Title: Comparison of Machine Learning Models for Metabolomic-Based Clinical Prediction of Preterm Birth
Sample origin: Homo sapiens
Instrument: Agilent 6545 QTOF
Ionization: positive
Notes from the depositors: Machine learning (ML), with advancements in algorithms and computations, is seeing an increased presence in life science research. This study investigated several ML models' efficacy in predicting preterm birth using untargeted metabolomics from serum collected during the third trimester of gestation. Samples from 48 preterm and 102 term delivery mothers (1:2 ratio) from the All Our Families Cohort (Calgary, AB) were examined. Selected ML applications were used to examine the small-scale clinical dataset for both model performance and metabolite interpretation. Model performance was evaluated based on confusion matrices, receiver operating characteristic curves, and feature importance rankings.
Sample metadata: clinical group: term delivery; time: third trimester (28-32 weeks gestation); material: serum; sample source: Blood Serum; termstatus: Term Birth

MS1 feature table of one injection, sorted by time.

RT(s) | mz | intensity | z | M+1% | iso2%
299 | 140.094 | 1.1e3 | - | - | -
299 | 279.180 | 9.4e2 | - | - | -
299 | 747.439 | 9.2e2 | - | - | -
299 | 976.573 | 6.7e2 | 1 | 58 | -
299 | 213.146 | 1.1e3 | - | - | -
299 | 636.371 | 1.0e3 | - | - | -
299 | 327.140 | 8.0e2 | - | - | -
299 | 802.479 | 7.9e2 | - | - | -
299 | 566.329 | 6.6e2 | - | - | -
299 | 165.088 | 1.3e3 | - | - | -
299 | 683.426 | 7.5e2 | 2 | 82 | -
300 | 179.064 | 4.2e3 | 1 | 11 | -
300 | 814.481 | 9.6e2 | 1 | 65 | -
300 | 768.454 | 6.9e2 | 2 | 67 | -
300 | 816.480 | 2.0e3 | 1 | 54 | -
300 | 196.094 | 8.9e2 | - | - | -
301 | 231.122 | 2.7e3 | - | - | -
301 | 705.413 | 1.8e3 | - | - | -
301 | 760.945 | 1.5e3 | 1 | 48 | -
301 | 221.114 | 1.3e3 | - | - | -
301 | 144.043 | 6.3e2 | - | - | -
301 | 811.479 | 6.2e2 | - | - | -
301 | 175.073 | 1.2e3 | - | - | -
301 | 372.224 | 1.0e3 | - | - | -
301 | 583.333 | 8.4e2 | - | - | -
301 | 925.547 | 6.3e2 | - | - | -
301 | 164.557 | 1.3e3 | - | - | -
301 | 362.188 | 1.1e3 | 2 | 31 | -
301 | 712.419 | 6.6e2 | 2 | 77 | -
301 | 204.103 | 6.3e2 | - | - | -
302 | 803.478 | 6.5e2 | - | - | -
302 | 816.980 | 1.4e3 | 1 | 31 | -
302 | 823.486 | 7.0e2 | - | - | -
302 | 872.013 | 1.3e3 | 1 | 64 | -
302 | 279.119 | 1.3e3 | - | - | -
302 | 219.061 | 6.3e2 | - | - | -
302 | 858.505 | 6.2e2 | - | - | -
303 | 111.080 | 2.1e3 | - | - | -
303 | 873.512 | 6.3e2 | - | - | -
303 | 114.091 | 1.7e3 | - | - | -
303 | 235.093 | 1.6e3 | - | - | -
303 | 928.048 | 1.4e3 | - | - | -
303 | 239.088 | 2.2e3 | - | - | -
303 | 361.182 | 1.9e3 | - | - | -
303 | 181.083 | 1.6e3 | - | - | -
303 | 153.091 | 1.1e3 | - | - | -
304 | 255.120 | 3.7e3 | 1 | 12 | -
304 | 872.516 | 1.7e3 | - | - | -
304 | 927.548 | 1.5e3 | - | - | -
304 | 336.215 | 7.0e2 | - | - | -
305 | 401.177 | 2.7e3 | 1 | 17 | -
305 | 359.166 | 1.1e3 | - | - | -
305 | 928.550 | 1.1e3 | - | - | -
305 | 984.083 | 8.9e2 | - | - | -
306 | 335.137 | 1.8e3 | - | - | -
306 | 983.080 | 1.1e3 | 2 | 135 | -
306 | 990.587 | 6.8e2 | - | - | -
306 | 969.573 | 6.4e2 | - | - | -
306 | 509.291 | 3.8e3 | 1 | 22 | -
306 | 145.070 | 1.8e3 | - | - | -
306 | 934.552 | 7.1e2 | - | - | -
306 | 83.085 | 6.5e2 | - | - | -
306 | 251.184 | 2.7e3 | 1 | 14 | -
306 | 212.059 | 2.3e3 | - | - | -
306 | 104.044 | 2.2e3 | - | - | -
306 | 177.088 | 2.0e3 | - | - | -
306 | 150.089 | 1.9e3 | - | - | -
307 | 124.557 | 2.8e3 | - | - | -
307 | 167.593 | 9.4e2 | - | - | -
307 | 384.203 | 8.5e2 | - | - | -
307 | 189.088 | 3.3e3 | 1 | 9 | -
308 | 287.145 | 3.2e3 | 1 | 13 | -
308 | 207.062 | 2.0e3 | 1 | 16 | -
309 | 594.360 | 1.0e3 | - | - | -
309 | 483.292 | 1.0e3 | 1 | 26 | -
309 | 232.985 | 9.8e2 | - | - | -
310 | 167.070 | 6.7e2 | - | - | -
311 | 291.111 | 2.7e3 | 1 | 12 | -
311 | 163.549 | 8.5e2 | - | - | -
311 | 143.036 | 6.3e2 | - | - | -
312 | 313.125 | 3.7e3 | 1 | 12 | -
312 | 406.214 | 7.7e2 | - | - | -
312 | 240.120 | 3.1e3 | - | - | -
312 | 436.258 | 1.6e3 | - | - | -
312 | 131.085 | 1.2e3 | - | - | -
312 | 553.318 | 2.5e3 | 1 | 22 | -
312 | 164.104 | 1.8e3 | - | - | -
312 | 267.155 | 1.7e3 | - | - | -
312 | 224.125 | 9.0e2 | - | - | -
313 | 188.083 | 8.9e2 | - | - | -
314 | 271.114 | 3.7e3 | 1 | 14 | -
314 | 405.207 | 1.4e3 | - | - | -
314 | 167.106 | 7.2e2 | - | - | -
314 | 318.195 | 6.7e2 | - | - | -
314 | 251.125 | 3.5e3 | 1 | 14 | -
314 | 135.044 | 1.5e3 | - | - | -
314 | 107.512 | 1.0e3 | - | - | -
314 | 208.130 | 6.4e2 | - | - | -
315 | 403.192 | 1.4e3 | - | - | -
315 | 255.120 | 4.0e3 | 1 | 14 | -
315 | 207.158 | 2.3e3 | - | - | -
315 | 217.106 | 1.8e3 | - | - | -
316 | 317.192 | 4.3e3 | - | - | -
316 | 709.775 | 1.8e3 | 2 | 77 | -
316 | 698.784 | 1.7e3 | 2 | 74 | -
316 | 316.172 | 1.4e3 | - | - | -
316 | 243.120 | 2.9e3 | - | - | -
316 | 283.114 | 2.1e3 | 1 | 16 | -
316 | 720.766 | 1.4e3 | 2 | 59 | -
316 | 717.757 | 1.3e3 | 2 | 70 | -
316 | 130.123 | 1.2e3 | - | - | -
316 | 123.056 | 2.0e3 | - | - | -
316 | 386.240 | 1.0e3 | - | - | -
317 | 295.150 | 7.5e2 | - | - | -
317 | 497.308 | 7.1e2 | - | - | -
317 | 321.130 | 2.3e3 | 1 | 17 | -
318 | 383.203 | 8.3e2 | - | - | -
318 | 353.119 | 2.0e3 | 1 | 16 | -
318 | 227.089 | 9.4e2 | - | - | -
318 | 223.072 | 6.3e2 | - | - | -
318 | 429.171 | 4.1e3 | 1 | 17 | -
318 | 597.344 | 1.5e3 | - | - | -
319 | 337.124 | 9.7e2 | - | - | -
319 | 237.109 | 1.2e3 | - | - | -
319 | 261.109 | 2.8e3 | 1 | 13 | -
320 | 327.140 | 2.1e3 | 1 | 18 | -
320 | 186.148 | 1.2e3 | - | - | -
320 | 263.211 | 1.1e3 | - | - | -
320 | 450.240 | 6.6e2 | - | - | -
320 | 223.094 | 1.6e3 | - | - | -
321 | 267.156 | 3.5e3 | 1 | 15 | -
321 | 231.023 | 1.1e3 | - | - | -
321 | 245.114 | 2.7e3 | 1 | 14 | -
322 | 285.131 | 4.8e3 | 1 | 12 | -
322 | 449.234 | 1.0e3 | - | - | -
322 | 265.140 | 9.0e2 | - | - | -
322 | 275.088 | 7.0e2 | - | - | -
323 | 171.049 | 7.3e2 | - | - | -
323 | 362.221 | 1.1e3 | - | - | -
324 | 218.211 | 2.2e3 | 1 | 13 | -
324 | 447.218 | 1.6e3 | 1 | 16 | -
324 | 215.065 | 9.3e2 | - | - | -
324 | 641.369 | 7.6e2 | - | - | -
325 | 219.098 | 4.0e3 | 1 | 13 | -
325 | 197.116 | 1.7e3 | - | - | -
325 | 331.171 | 1.3e3 | - | - | -
326 | 111.080 | 3.2e3 | 1 | 9 | -
326 | 197.078 | 1.1e3 | - | - | -
326 | 523.307 | 4.8e3 | 1 | 21 | -
326 | 369.150 | 8.2e2 | - | - | -
327 | 163.133 | 4.0e3 | - | - | -
327 | 247.085 | 1.4e3 | - | - | -
327 | 101.043 | 8.4e2 | - | - | -
327 | 107.070 | 7.9e2 | - | - | -
327 | 209.114 | 5.0e3 | 1 | 13 | -
327 | 493.260 | 7.9e2 | 1 | 47 | -
328 | 221.078 | 6.5e2 | - | - | -
328 | 241.104 | 9.2e2 | - | - | -
328 | 355.135 | 7.7e2 | - | - | -
328 | 241.203 | 5.1e3 | 2 | 28 | -
328 | 313.125 | 7.1e2 | - | - | -
329 | 223.168 | 1.4e3 | - | - | -
329 | 279.119 | 1.2e3 | - | - | -
329 | 312.176 | 8.0e2 | - | - | -
329 | 386.240 | 6.5e2 | - | - | -
330 | 123.080 | 7.6e2 | - | - | -
330 | 191.067 | 2.2e3 | - | - | -
330 | 165.067 | 6.3e2 | - | - | -
331 | 273.168 | 3.2e3 | 1 | 17 | -
331 | 227.059 | 2.8e3 | - | - | -
331 | 139.006 | 1.4e3 | - | - | -
331 | 208.085 | 1.3e3 | - | - | -
331 | 491.244 | 1.3e3 | - | - | -
331 | 125.541 | 1.1e3 | - | - | -
331 | 125.096 | 6.9e2 | - | - | -
331 | 268.085 | 6.7e2 | - | - | -
331 | 415.162 | 6.4e2 | - | - | -
331 | 211.094 | 3.7e3 | 1 | 10 | -
331 | 134.546 | 2.9e3 | - | - | -
331 | 233.075 | 2.1e3 | - | - | -
331 | 406.248 | 1.8e3 | - | - | -
331 | 171.101 | 1.4e3 | - | - | -
331 | 253.104 | 9.6e2 | - | - | -
331 | 223.130 | 1.6e3 | - | - | -
331 | 180.033 | 9.9e2 | - | - | -
332 | 309.130 | 4.1e3 | 1 | 12 | -
332 | 567.333 | 3.3e3 | 1 | 25 | -
332 | 309.166 | 1.0e3 | - | - | -
332 | 271.151 | 5.0e3 | 1 | 12 | -
332 | 277.101 | 9.3e2 | - | - | -
332 | 497.308 | 7.1e2 | - | - | -
332 | 215.127 | 1.9e3 | - | - | -
332 | 233.137 | 7.5e2 | - | - | -
333 | 537.286 | 6.9e2 | - | - | -
333 | 375.197 | 1.3e3 | - | - | -
333 | 156.560 | 9.7e2 | - | - | -
334 | 259.140 | 1.2e3 | - | - | -
335 | 202.017 | 1.6e3 | - | - | -
335 | 283.151 | 1.5e3 | - | - | -
335 | 235.153 | 8.7e2 | - | - | -
